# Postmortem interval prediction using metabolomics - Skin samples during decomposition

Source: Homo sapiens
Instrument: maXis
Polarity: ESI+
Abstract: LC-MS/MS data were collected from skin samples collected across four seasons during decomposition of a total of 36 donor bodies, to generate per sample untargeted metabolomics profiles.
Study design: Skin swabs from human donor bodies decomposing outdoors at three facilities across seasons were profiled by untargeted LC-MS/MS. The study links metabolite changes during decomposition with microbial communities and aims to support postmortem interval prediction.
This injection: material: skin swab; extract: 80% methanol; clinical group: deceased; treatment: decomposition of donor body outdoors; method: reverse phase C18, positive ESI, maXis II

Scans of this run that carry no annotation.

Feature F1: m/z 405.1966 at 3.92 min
ms2 <- data.frame(moz = c(143.070, 195.139, 217.112, 227.128, 233.075, 243.083, 243.127, 261.125, 348.148, 369.201, 385.218, 387.169, 403.169, 403.206),
  h = c(39, 35, 39, 53, 27, 45, 60, 30, 29, 40, 100, 32, 36, 49))

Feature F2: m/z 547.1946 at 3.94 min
ms2 <- data.frame(moz = c(209.065, 233.076, 246.925, 261.100, 307.150, 309.174, 309.196, 311.260, 337.105, 338.105, 386.169, 527.011, 545.323, 545.399),
  h = c(3, 16, 4, 6, 9, 4, 4, 4, 100, 24, 4, 4, 4, 5))

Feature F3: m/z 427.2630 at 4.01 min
ms2 <- data.frame(moz = c(99.047, 105.025, 107.087, 109.064, 125.073, 125.096, 193.094, 209.125, 329.160, 389.214, 391.204, 410.242, 425.230, 427.264),
  h = c(20, 11, 12, 17, 12, 17, 12, 18, 14, 15, 13, 15, 23, 100))

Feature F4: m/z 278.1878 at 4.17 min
ms2 <- data.frame(moz = c(91.048, 95.087, 105.074, 117.071, 155.080, 171.113, 191.081, 202.064, 205.099, 218.108, 233.084, 233.113, 233.134, 278.187),
  h = c(6, 5, 4, 10, 5, 5, 10, 4, 4, 6, 4, 10, 17, 100))

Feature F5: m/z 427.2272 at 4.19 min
ms2 <- data.frame(moz = c(95.085, 127.076, 140.152, 143.101, 193.141, 207.055, 209.099, 223.091, 247.083, 285.072, 289.086, 425.219, 425.254, 427.224),
  h = c(2, 2, 2, 3, 2, 2, 2, 2, 2, 2, 2, 16, 22, 100))

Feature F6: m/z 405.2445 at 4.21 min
ms2 <- data.frame(moz = c(160.119, 189.118, 217.143, 227.134, 258.126, 261.104, 283.208, 367.248, 369.221, 385.208, 385.255, 386.259, 387.234, 388.226),
  h = c(33, 35, 71, 46, 31, 48, 39, 36, 39, 45, 33, 38, 100, 33))

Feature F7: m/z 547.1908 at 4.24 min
ms2 <- data.frame(moz = c(163.066, 177.104, 181.021, 185.187, 212.084, 233.078, 249.151, 261.115, 309.113, 317.127, 334.168, 337.034, 337.103, 338.101),
  h = c(5, 4, 3, 3, 4, 15, 3, 10, 5, 4, 3, 3, 100, 18))

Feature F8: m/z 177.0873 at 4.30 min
ms2 <- data.frame(moz = c(176.127, 176.964, 177.060, 177.087, 177.129, 177.159),
  h = c(12, 6, 44, 100, 12, 7))

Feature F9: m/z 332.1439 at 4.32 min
ms2 <- data.frame(moz = c(94.076, 97.069, 105.033, 149.059, 150.070, 167.063, 169.114, 177.091, 206.114, 249.189, 263.098, 267.164, 295.233, 314.264),
  h = c(28, 27, 29, 100, 24, 29, 24, 59, 25, 35, 24, 26, 27, 35))

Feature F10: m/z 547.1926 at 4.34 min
ms2 <- data.frame(moz = c(97.067, 97.101, 199.065, 227.129, 233.075, 261.107, 262.080, 307.147, 335.182, 337.101, 337.166, 338.108, 545.289, 545.340),
  h = c(4, 4, 4, 4, 18, 5, 4, 5, 4, 100, 4, 26, 6, 8))

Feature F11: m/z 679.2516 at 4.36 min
ms2 <- data.frame(moz = c(109.066, 169.085, 322.200, 337.102, 338.110, 351.197, 363.206, 365.132, 366.134, 367.110, 367.147, 367.187, 367.219, 471.192),
  h = c(3, 3, 3, 43, 14, 3, 4, 100, 21, 4, 6, 4, 3, 4))

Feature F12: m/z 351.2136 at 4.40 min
ms2 <- data.frame(moz = c(107.082, 160.078, 183.109, 195.836, 223.059, 251.118, 278.151, 291.174, 331.061, 332.217, 335.187, 349.147, 349.197, 351.212),
  h = c(2, 2, 2, 2, 3, 2, 2, 2, 3, 2, 2, 4, 11, 100))

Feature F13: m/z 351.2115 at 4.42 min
ms2 <- data.frame(moz = c(93.069, 155.111, 160.073, 168.105, 197.113, 211.112, 277.121, 291.178, 315.207, 317.199, 349.003, 349.137, 349.198, 351.212),
  h = c(5, 4, 3, 4, 3, 3, 3, 3, 4, 4, 3, 6, 16, 100))

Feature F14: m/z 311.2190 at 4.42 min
ms2 <- data.frame(moz = c(163.112, 165.126, 173.123, 189.117, 193.121, 273.183, 275.196, 277.205, 293.176, 293.207, 294.213, 295.190, 309.178, 309.218),
  h = c(23, 19, 19, 21, 33, 24, 35, 20, 45, 100, 40, 26, 29, 26))

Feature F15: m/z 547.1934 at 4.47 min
ms2 <- data.frame(moz = c(215.142, 225.937, 233.076, 234.077, 261.106, 307.185, 313.192, 335.181, 336.683, 337.103, 338.108, 447.269, 545.197, 545.262),
  h = c(4, 4, 22, 5, 5, 4, 4, 5, 4, 100, 19, 4, 4, 5))

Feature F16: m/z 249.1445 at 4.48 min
ms2 <- data.frame(moz = c(121.053, 122.092, 125.075, 133.066, 167.107, 173.164, 217.975, 231.179, 232.204, 247.079, 249.141),
  h = c(10, 12, 17, 16, 11, 12, 18, 14, 18, 9, 100))

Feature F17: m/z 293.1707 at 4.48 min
ms2 <- data.frame(moz = c(123.044, 151.071, 183.100, 184.095, 189.111, 221.161, 235.001, 235.073, 259.176, 275.162, 277.187, 287.109, 291.162, 293.169),
  h = c(52, 29, 27, 25, 24, 13, 14, 16, 17, 35, 21, 14, 22, 100))

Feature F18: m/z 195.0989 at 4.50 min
ms2 <- data.frame(moz = c(106.043, 113.966, 115.076, 116.000, 121.091, 141.049, 151.113, 170.963),
  h = c(20, 34, 100, 68, 36, 56, 85, 62))

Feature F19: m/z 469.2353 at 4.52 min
ms2 <- data.frame(moz = c(97.084, 124.945, 198.099, 233.078, 243.129, 259.085, 261.110, 262.115, 280.155, 283.042, 351.202, 453.221, 467.140, 467.236),
  h = c(8, 8, 9, 51, 11, 8, 100, 9, 11, 9, 9, 10, 9, 37))

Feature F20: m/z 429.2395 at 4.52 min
ms2 <- data.frame(moz = c(149.060, 169.118, 235.121, 239.131, 245.124, 261.111, 265.139, 284.114, 322.767, 395.265, 427.126, 427.207, 427.254, 429.238),
  h = c(100, 35, 36, 39, 32, 62, 28, 33, 36, 34, 37, 33, 59, 83))

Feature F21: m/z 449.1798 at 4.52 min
ms2 <- data.frame(moz = c(121.090, 189.110, 193.117, 203.127, 205.120, 227.128, 245.138, 259.153, 292.159, 429.242, 432.293, 447.243, 447.282, 449.177),
  h = c(13, 11, 11, 17, 10, 12, 32, 24, 10, 16, 12, 35, 18, 100))

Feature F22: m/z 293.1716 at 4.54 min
ms2 <- data.frame(moz = c(109.099, 111.072, 123.042, 137.098, 183.101, 223.139, 229.164, 235.089, 235.132, 259.160, 275.199, 276.199, 291.188, 293.170),
  h = c(25, 39, 26, 26, 83, 29, 24, 24, 32, 34, 68, 43, 28, 100))

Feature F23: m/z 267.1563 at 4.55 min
ms2 <- data.frame(moz = c(109.064, 113.096, 156.112, 167.116, 223.202, 233.182, 240.088, 243.899, 249.136, 249.182, 251.191, 251.217, 265.223, 267.153),
  h = c(6, 6, 6, 7, 6, 6, 6, 6, 12, 6, 7, 7, 9, 100))

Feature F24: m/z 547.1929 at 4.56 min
ms2 <- data.frame(moz = c(181.158, 233.075, 261.080, 261.105, 309.144, 309.199, 337.027, 337.102, 337.239, 338.070, 338.107, 529.217, 545.253, 545.328),
  h = c(5, 16, 4, 7, 5, 8, 8, 100, 5, 5, 19, 6, 5, 11))

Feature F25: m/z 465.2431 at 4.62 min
ms2 <- data.frame(moz = c(177.090, 209.149, 233.080, 237.049, 261.108, 262.123, 297.161, 302.138, 363.191, 432.271, 463.131, 463.234, 463.270, 465.249),
  h = c(13, 18, 14, 16, 21, 14, 13, 21, 14, 14, 13, 20, 32, 100))

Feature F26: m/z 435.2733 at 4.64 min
ms2 <- data.frame(moz = c(227.126, 233.070, 261.114, 267.158, 317.163, 349.234, 396.152, 400.275, 401.251, 415.215, 417.253, 433.216, 433.250, 435.273),
  h = c(8, 14, 8, 7, 5, 6, 5, 5, 7, 6, 10, 13, 22, 100))

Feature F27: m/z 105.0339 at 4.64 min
ms2 <- data.frame(moz = c(104.968, 105.034),
  h = c(12, 100))

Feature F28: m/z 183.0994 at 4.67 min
ms2 <- data.frame(moz = c(86.099, 97.064, 99.030, 113.060, 119.086, 123.074, 137.011, 159.967, 165.093, 166.105, 179.871, 183.098),
  h = c(17, 7, 3, 9, 11, 13, 8, 8, 20, 8, 7, 100))

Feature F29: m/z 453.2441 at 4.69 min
ms2 <- data.frame(moz = c(195.139, 233.050, 233.081, 241.189, 259.136, 261.106, 266.083, 391.236, 422.255, 451.194, 451.231, 451.270, 451.313, 453.247),
  h = c(14, 17, 44, 16, 15, 22, 15, 14, 13, 22, 28, 58, 15, 100))

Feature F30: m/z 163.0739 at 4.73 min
ms2 <- data.frame(moz = c(105.011, 105.033, 123.041),
  h = c(15, 100, 16))

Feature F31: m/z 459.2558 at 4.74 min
ms2 <- data.frame(moz = c(91.049, 183.124, 227.132, 228.136, 242.120, 242.152, 245.136, 253.148, 287.159, 423.241, 441.208, 441.264, 457.231, 457.260),
  h = c(31, 56, 41, 30, 28, 34, 29, 100, 29, 43, 29, 35, 51, 57))

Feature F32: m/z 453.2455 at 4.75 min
ms2 <- data.frame(moz = c(145.067, 233.078, 262.116, 267.115, 293.166, 295.222, 351.223, 451.134, 451.174, 451.217, 451.238, 451.268, 451.312, 453.245),
  h = c(3, 16, 4, 4, 4, 3, 4, 4, 4, 6, 5, 9, 3, 100))

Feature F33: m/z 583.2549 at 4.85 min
ms2 <- data.frame(moz = c(267.155, 269.129, 269.144, 270.146, 333.198, 335.212, 337.006, 337.103, 337.228, 338.106, 397.213, 580.347, 581.264, 581.312),
  h = c(20, 11, 9, 6, 7, 8, 8, 100, 17, 30, 5, 15, 15, 17))

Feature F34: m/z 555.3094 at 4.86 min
ms2 <- data.frame(moz = c(163.120, 221.107, 230.072, 258.247, 261.104, 269.137, 337.102, 374.242, 537.308, 539.367, 552.308, 553.253, 553.286, 553.341),
  h = c(63, 49, 50, 53, 75, 52, 70, 51, 64, 69, 88, 100, 71, 55))

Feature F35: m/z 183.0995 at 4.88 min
ms2 <- data.frame(moz = c(105.069, 109.101, 110.103, 123.103, 159.960, 159.977, 164.150, 165.061, 165.097, 177.980, 179.975, 183.098),
  h = c(10, 9, 12, 11, 12, 19, 11, 9, 11, 22, 8, 100))

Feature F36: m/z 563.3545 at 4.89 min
ms2 <- data.frame(moz = c(208.167, 251.118, 320.194, 337.090, 337.204, 355.261, 383.294, 449.298, 463.269, 525.301, 543.341, 545.335, 561.334, 563.356),
  h = c(9, 8, 10, 22, 14, 10, 19, 10, 15, 8, 10, 9, 69, 100))

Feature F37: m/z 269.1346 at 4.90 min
ms2 <- data.frame(moz = c(85.068, 105.026, 127.120, 137.123, 141.116, 181.084, 203.131, 204.131, 209.152, 251.143, 251.202, 252.164, 267.149, 269.134),
  h = c(9, 13, 12, 9, 10, 10, 8, 8, 13, 12, 18, 8, 28, 100))

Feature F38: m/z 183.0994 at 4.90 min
ms2 <- data.frame(moz = c(85.105, 99.034, 100.050, 122.075, 123.046, 123.076, 123.108, 125.056, 147.077, 155.059, 159.959, 165.054, 165.088, 183.099),
  h = c(9, 2, 10, 8, 11, 9, 11, 10, 8, 9, 12, 6, 9, 100))

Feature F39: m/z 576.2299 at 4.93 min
ms2 <- data.frame(moz = c(227.133, 233.074, 261.051, 261.107, 262.111, 335.092, 337.104, 338.112, 365.132, 366.134, 401.207, 543.326, 573.313, 573.340),
  h = c(5, 11, 4, 52, 10, 4, 100, 22, 56, 13, 4, 4, 6, 5))

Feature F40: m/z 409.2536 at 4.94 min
ms2 <- data.frame(moz = c(109.094, 163.072, 237.021, 270.104, 295.133, 321.232, 375.312, 380.272, 390.257, 393.227, 407.197, 407.230, 407.280, 409.252),
  h = c(5, 5, 6, 5, 5, 12, 7, 5, 6, 9, 6, 10, 5, 100))

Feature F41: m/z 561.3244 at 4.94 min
ms2 <- data.frame(moz = c(171.100, 213.099, 227.127, 355.212, 373.221, 383.206, 387.232, 401.220, 402.211, 415.238, 525.301, 543.322, 559.294, 561.318),
  h = c(24, 26, 60, 36, 69, 26, 49, 57, 26, 29, 35, 100, 30, 51))

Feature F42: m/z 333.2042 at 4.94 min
ms2 <- data.frame(moz = c(93.071, 105.033, 135.071, 149.034, 149.061, 150.051, 151.096, 196.988, 223.084, 263.076, 321.120, 331.130, 331.199, 333.201),
  h = c(10, 7, 7, 11, 100, 8, 15, 7, 8, 9, 7, 6, 8, 75))

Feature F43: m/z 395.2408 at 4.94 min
ms2 <- data.frame(moz = c(105.069, 109.098, 159.117, 167.111, 189.100, 207.142, 215.073, 225.088, 282.015, 341.166, 350.232, 377.241, 393.212, 393.270),
  h = c(39, 31, 40, 38, 30, 36, 32, 29, 27, 29, 29, 66, 100, 93))

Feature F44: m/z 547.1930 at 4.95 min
ms2 <- data.frame(moz = c(153.091, 189.111, 233.077, 261.067, 261.111, 311.220, 336.972, 337.027, 337.106, 338.092, 339.111, 529.291, 545.240, 545.351),
  h = c(3, 4, 24, 4, 5, 3, 4, 5, 100, 20, 4, 4, 4, 12))

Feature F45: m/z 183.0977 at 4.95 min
ms2 <- data.frame(moz = c(91.047, 105.074, 159.956, 177.974, 183.100),
  h = c(10, 6, 14, 8, 100))

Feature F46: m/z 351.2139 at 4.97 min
ms2 <- data.frame(moz = c(160.081, 163.074, 165.079, 169.114, 195.104, 207.133, 241.186, 261.217, 291.167, 291.189, 333.201, 335.293, 349.196, 351.211),
  h = c(5, 7, 6, 5, 5, 5, 10, 5, 5, 5, 7, 6, 35, 100))

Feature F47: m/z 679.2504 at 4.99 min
ms2 <- data.frame(moz = c(171.106, 311.158, 335.220, 337.013, 337.101, 337.238, 338.110, 365.136, 366.091, 366.136, 367.158, 676.360, 677.418, 677.453),
  h = c(3, 3, 3, 4, 42, 3, 11, 100, 4, 19, 5, 4, 3, 5))

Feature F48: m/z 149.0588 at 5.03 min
ms2 <- data.frame(moz = c(105.033, 141.125, 149.057),
  h = c(11, 3, 100))

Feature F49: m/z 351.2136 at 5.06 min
ms2 <- data.frame(moz = c(95.084, 117.097, 133.091, 188.971, 191.023, 193.083, 209.035, 291.198, 294.233, 295.135, 333.217, 333.312, 349.198, 351.212),
  h = c(8, 7, 7, 7, 6, 7, 6, 7, 7, 6, 8, 7, 23, 100))

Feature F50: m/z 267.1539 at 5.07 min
ms2 <- data.frame(moz = c(147.136, 155.109, 160.085, 189.127, 192.112, 215.174, 220.169, 221.183, 222.175, 232.210, 249.144, 251.053, 265.242, 267.153),
  h = c(5, 9, 6, 5, 9, 5, 4, 4, 6, 4, 8, 6, 4, 100))

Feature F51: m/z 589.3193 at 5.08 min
ms2 <- data.frame(moz = c(165.096, 227.110, 245.126, 261.106, 351.222, 379.104, 379.125, 383.206, 401.215, 553.304, 571.303, 571.339, 572.304, 589.314),
  h = c(42, 48, 41, 63, 47, 38, 56, 39, 71, 43, 38, 50, 45, 100))

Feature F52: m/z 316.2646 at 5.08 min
ms2 <- data.frame(moz = c(95.085, 105.035, 135.119, 149.012, 149.059, 150.058, 243.217, 279.225, 297.196, 297.244, 298.275, 299.210),
  h = c(2, 7, 2, 5, 100, 7, 2, 14, 2, 2, 4, 2))

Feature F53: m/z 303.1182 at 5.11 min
ms2 <- data.frame(moz = c(109.031, 138.134, 145.091, 155.131, 175.126, 181.117, 207.025, 269.943, 283.208, 285.240, 287.156, 295.090, 301.142, 303.122),
  h = c(8, 7, 8, 12, 8, 10, 7, 9, 7, 9, 19, 9, 10, 100))

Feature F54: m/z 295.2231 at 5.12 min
ms2 <- data.frame(moz = c(85.066, 125.100, 149.124, 161.123, 165.122, 259.206, 261.203, 275.173, 277.185, 277.218, 278.202, 279.196, 279.233, 295.220),
  h = c(18, 21, 21, 19, 22, 27, 19, 21, 37, 100, 22, 36, 38, 87))

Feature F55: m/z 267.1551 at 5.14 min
ms2 <- data.frame(moz = c(147.120, 151.037, 169.077, 170.117, 184.108, 195.132, 222.189, 223.196, 249.158, 249.181, 249.216, 250.226, 265.135, 267.155),
  h = c(4, 5, 3, 4, 6, 6, 4, 4, 4, 6, 5, 4, 4, 100))

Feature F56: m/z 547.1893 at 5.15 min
ms2 <- data.frame(moz = c(189.171, 233.077, 234.078, 307.177, 335.216, 336.211, 337.104, 338.111, 339.110, 348.164, 357.194, 410.786, 530.315, 545.331),
  h = c(3, 20, 7, 3, 5, 4, 100, 21, 5, 4, 3, 3, 3, 19))

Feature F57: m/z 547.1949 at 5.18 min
ms2 <- data.frame(moz = c(189.110, 233.076, 234.075, 261.116, 267.151, 293.202, 337.043, 337.102, 338.107, 339.113, 400.265, 489.242, 531.357, 545.343),
  h = c(4, 20, 4, 6, 5, 3, 8, 100, 17, 3, 3, 3, 4, 13))

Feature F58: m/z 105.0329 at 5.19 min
ms2 <- data.frame(moz = c(104.069, 105.034, 105.070),
  h = c(17, 100, 18))

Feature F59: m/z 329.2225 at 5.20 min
ms2 <- data.frame(moz = c(111.076, 113.095, 143.072, 143.099, 167.104, 245.135, 247.207, 265.201, 293.203, 294.216, 311.224, 327.221, 327.240, 327.372),
  h = c(29, 30, 25, 25, 25, 24, 32, 26, 100, 27, 25, 27, 35, 26))

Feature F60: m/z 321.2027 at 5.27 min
ms2 <- data.frame(moz = c(93.073, 99.078, 179.109, 188.086, 190.114, 214.162, 225.091, 227.125, 232.205, 259.155, 304.214, 305.191, 319.150, 321.202),
  h = c(5, 6, 5, 7, 5, 6, 5, 6, 5, 7, 5, 6, 7, 100))

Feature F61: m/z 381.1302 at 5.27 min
ms2 <- data.frame(moz = c(148.046, 149.063, 166.061, 203.127, 208.129, 210.177, 231.104, 245.217, 249.112, 345.229, 362.235, 364.255, 365.227, 379.200),
  h = c(48, 84, 47, 44, 49, 68, 57, 49, 45, 45, 69, 67, 78, 100))

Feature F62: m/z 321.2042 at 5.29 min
ms2 <- data.frame(moz = c(99.067, 123.890, 170.053, 193.082, 215.141, 227.085, 237.109, 259.168, 305.200, 319.117, 319.182, 319.230, 319.300, 321.202),
  h = c(17, 13, 11, 10, 12, 17, 12, 22, 12, 17, 18, 13, 31, 100))

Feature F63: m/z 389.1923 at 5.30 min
ms2 <- data.frame(moz = c(97.069, 158.123, 163.068, 243.122, 243.157, 244.115, 248.168, 269.062, 277.210, 351.187, 353.238, 387.204, 387.263, 389.193),
  h = c(4, 4, 3, 4, 4, 6, 3, 3, 3, 3, 4, 6, 6, 100))

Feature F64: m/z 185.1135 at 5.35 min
ms2 <- data.frame(moz = c(105.930, 125.094, 169.069, 179.995, 185.112),
  h = c(5, 9, 6, 15, 100))

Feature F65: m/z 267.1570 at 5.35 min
ms2 <- data.frame(moz = c(129.086, 168.100, 183.096, 205.093, 213.124, 223.204, 231.141, 248.159, 249.135, 250.138, 251.209, 265.134, 265.171),
  h = c(55, 73, 62, 40, 36, 49, 50, 48, 58, 41, 83, 100, 80))

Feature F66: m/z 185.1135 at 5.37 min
ms2 <- data.frame(moz = c(111.114, 139.112, 156.109, 163.115, 167.101, 169.068, 169.119, 179.004, 185.114),
  h = c(9, 13, 5, 8, 6, 5, 4, 4, 100))

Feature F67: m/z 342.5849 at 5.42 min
ms2 <- data.frame(moz = c(105.033, 106.037, 149.059, 150.060, 163.075, 182.977, 195.007, 212.980, 220.988, 238.995, 265.020, 283.025, 284.033, 285.030),
  h = c(100, 8, 65, 13, 51, 7, 7, 7, 7, 11, 12, 52, 10, 6))

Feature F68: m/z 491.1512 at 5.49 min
ms2 <- data.frame(moz = c(105.036, 149.061, 159.102, 160.988, 179.003, 279.236, 285.022, 334.097, 371.073, 389.079, 475.098, 488.275, 489.241, 489.304),
  h = c(63, 45, 57, 48, 41, 37, 37, 100, 47, 55, 69, 36, 43, 59))

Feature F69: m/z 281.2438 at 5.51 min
ms2 <- data.frame(moz = c(95.088, 99.079, 109.103, 125.136, 130.054, 137.098, 147.109, 207.173, 246.228, 253.239, 261.235, 263.234, 264.286, 281.243),
  h = c(65, 30, 35, 33, 35, 40, 35, 47, 37, 31, 34, 65, 29, 100))

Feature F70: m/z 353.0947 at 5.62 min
ms2 <- data.frame(moz = c(99.080, 109.102, 135.119, 165.084, 184.124, 233.078, 235.131, 261.208, 262.231, 277.211, 298.181, 313.233, 351.342, 353.093),
  h = c(33, 35, 48, 29, 30, 45, 36, 57, 34, 40, 32, 33, 56, 100))

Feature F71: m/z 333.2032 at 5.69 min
ms2 <- data.frame(moz = c(89.061, 105.035, 149.059, 150.064, 153.087, 165.035, 167.140, 167.934, 203.109, 279.175, 314.281, 317.193, 331.210, 333.199),
  h = c(5, 16, 100, 10, 5, 5, 5, 6, 5, 5, 5, 6, 6, 51))

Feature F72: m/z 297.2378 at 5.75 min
ms2 <- data.frame(moz = c(109.103, 113.100, 141.125, 151.137, 175.117, 233.228, 257.238, 261.210, 277.212, 278.228, 279.146, 279.229, 295.195, 295.225),
  h = c(30, 17, 17, 14, 15, 18, 22, 40, 25, 17, 22, 100, 24, 65))

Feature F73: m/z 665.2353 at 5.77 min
ms2 <- data.frame(moz = c(333.199, 335.217, 337.102, 338.109, 350.198, 351.048, 351.119, 351.220, 352.121, 353.127, 365.135, 367.182, 663.392, 663.433),
  h = c(4, 8, 100, 22, 5, 7, 93, 7, 23, 5, 6, 5, 12, 11))

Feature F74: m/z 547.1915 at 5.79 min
ms2 <- data.frame(moz = c(233.077, 255.220, 261.110, 337.030, 337.102, 338.108, 339.075, 339.112, 544.343, 545.340),
  h = c(11, 4, 6, 3, 100, 16, 3, 4, 2, 13))

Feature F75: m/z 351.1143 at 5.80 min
ms2 <- data.frame(moz = c(91.054, 125.020, 130.986, 141.089, 149.064, 245.152, 260.124, 265.160, 268.054, 277.222, 332.248, 335.227, 349.179, 349.234),
  h = c(81, 62, 72, 55, 62, 59, 51, 69, 64, 55, 84, 93, 63, 100))

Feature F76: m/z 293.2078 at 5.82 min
ms2 <- data.frame(moz = c(93.069, 95.081, 123.084, 123.117, 177.123, 180.034, 247.125, 247.183, 247.207, 257.191, 275.194, 277.210, 291.181, 293.206),
  h = c(4, 5, 6, 5, 4, 6, 5, 7, 5, 5, 7, 18, 9, 100))

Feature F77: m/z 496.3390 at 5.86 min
ms2 <- data.frame(moz = c(104.109, 163.080, 167.091, 184.074, 216.184, 217.136, 246.209, 258.120, 261.107, 283.148, 337.106, 381.230, 478.320, 494.321),
  h = c(32, 16, 19, 100, 19, 19, 17, 17, 41, 16, 19, 17, 21, 25))

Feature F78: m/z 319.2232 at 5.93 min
ms2 <- data.frame(moz = c(105.017, 149.058, 194.079, 195.111, 197.101, 201.087, 206.181, 279.252, 283.284, 299.258, 301.165, 301.203, 317.209, 319.223),
  h = c(3, 4, 3, 3, 4, 4, 3, 3, 3, 3, 4, 16, 5, 100))

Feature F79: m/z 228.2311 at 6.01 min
ms2 <- data.frame(moz = c(85.067, 95.091, 146.958, 158.161, 169.074, 173.170, 188.114, 209.004, 209.150, 228.233),
  h = c(14, 8, 9, 6, 8, 9, 7, 7, 16, 100))

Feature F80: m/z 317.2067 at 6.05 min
ms2 <- data.frame(moz = c(105.029, 111.115, 149.059, 150.058, 163.148, 189.160, 239.100, 245.224, 247.223, 263.235, 281.163, 315.132, 315.180, 317.207),
  h = c(2, 2, 48, 11, 2, 1, 1, 1, 2, 4, 1, 1, 2, 100))

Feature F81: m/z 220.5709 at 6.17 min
ms2 <- data.frame(moz = c(81.036, 94.998, 95.083, 105.034, 106.029, 109.090, 120.043, 133.098, 163.074, 164.058, 169.012, 209.065, 214.954, 216.008),
  h = c(10, 13, 19, 48, 11, 12, 14, 12, 100, 11, 10, 13, 10, 12))

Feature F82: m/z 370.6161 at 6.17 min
ms2 <- data.frame(moz = c(95.085, 105.036, 119.089, 163.073, 235.238, 272.126, 307.136, 335.267, 353.259, 354.283, 354.331, 355.320, 368.091, 368.148),
  h = c(24, 64, 28, 100, 23, 24, 23, 28, 50, 31, 32, 26, 33, 45))

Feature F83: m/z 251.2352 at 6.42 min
ms2 <- data.frame(moz = c(91.051, 95.072, 141.116, 151.108, 153.134, 169.154, 170.162, 225.228, 233.196, 233.229, 251.232),
  h = c(9, 12, 5, 8, 7, 23, 8, 7, 7, 10, 100))

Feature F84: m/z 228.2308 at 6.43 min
ms2 <- data.frame(moz = c(97.103, 124.089, 125.124, 135.116, 167.059, 167.144, 191.170, 191.194, 209.152, 209.196, 210.201, 211.099, 211.149, 228.230),
  h = c(8, 6, 7, 7, 7, 6, 15, 6, 14, 16, 6, 7, 9, 100))

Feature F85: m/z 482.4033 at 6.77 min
ms2 <- data.frame(moz = c(89.063, 117.092, 133.087, 177.109, 221.132, 239.148, 271.256, 283.175, 284.184, 422.343, 465.318, 465.376, 466.385, 482.398),
  h = c(6, 6, 6, 13, 6, 5, 4, 24, 5, 4, 13, 100, 31, 57))

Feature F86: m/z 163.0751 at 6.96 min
ms2 <- data.frame(moz = c(105.035, 105.072, 163.072),
  h = c(49, 3, 100))

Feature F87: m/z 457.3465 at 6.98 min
ms2 <- data.frame(moz = c(109.105, 135.044, 211.203, 212.211, 229.185, 229.223, 263.239, 275.276, 305.282, 439.327, 441.329, 455.315, 455.344, 457.347),
  h = c(3, 2, 11, 2, 2, 2, 2, 2, 2, 2, 2, 4, 3, 100))

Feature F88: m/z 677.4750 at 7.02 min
ms2 <- data.frame(moz = c(195.103, 337.104, 338.104, 365.136, 366.141, 367.141, 381.250, 675.448, 675.528, 677.478),
  h = c(2, 38, 7, 65, 16, 2, 2, 2, 2, 100))

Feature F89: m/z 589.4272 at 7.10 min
ms2 <- data.frame(moz = c(256.225, 256.262, 279.228, 289.109, 293.208, 331.238, 335.250, 337.106, 411.371, 445.250, 570.343, 587.414, 587.478, 589.430),
  h = c(3, 9, 3, 3, 3, 4, 7, 37, 4, 3, 4, 7, 3, 100))

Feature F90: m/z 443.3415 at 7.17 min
ms2 <- data.frame(moz = c(175.142, 213.168, 233.077, 267.162, 289.282, 423.345, 425.300, 425.341, 426.322, 426.367, 427.363, 441.284, 441.342, 443.337),
  h = c(7, 7, 10, 5, 6, 10, 7, 15, 5, 9, 12, 6, 8, 100))

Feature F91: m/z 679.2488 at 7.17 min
ms2 <- data.frame(moz = c(337.101, 338.105, 349.270, 353.261, 354.267, 365.047, 365.133, 366.138, 367.137, 659.465, 676.493, 677.372, 677.427, 677.480),
  h = c(38, 14, 4, 14, 3, 6, 100, 35, 8, 3, 4, 5, 6, 15))
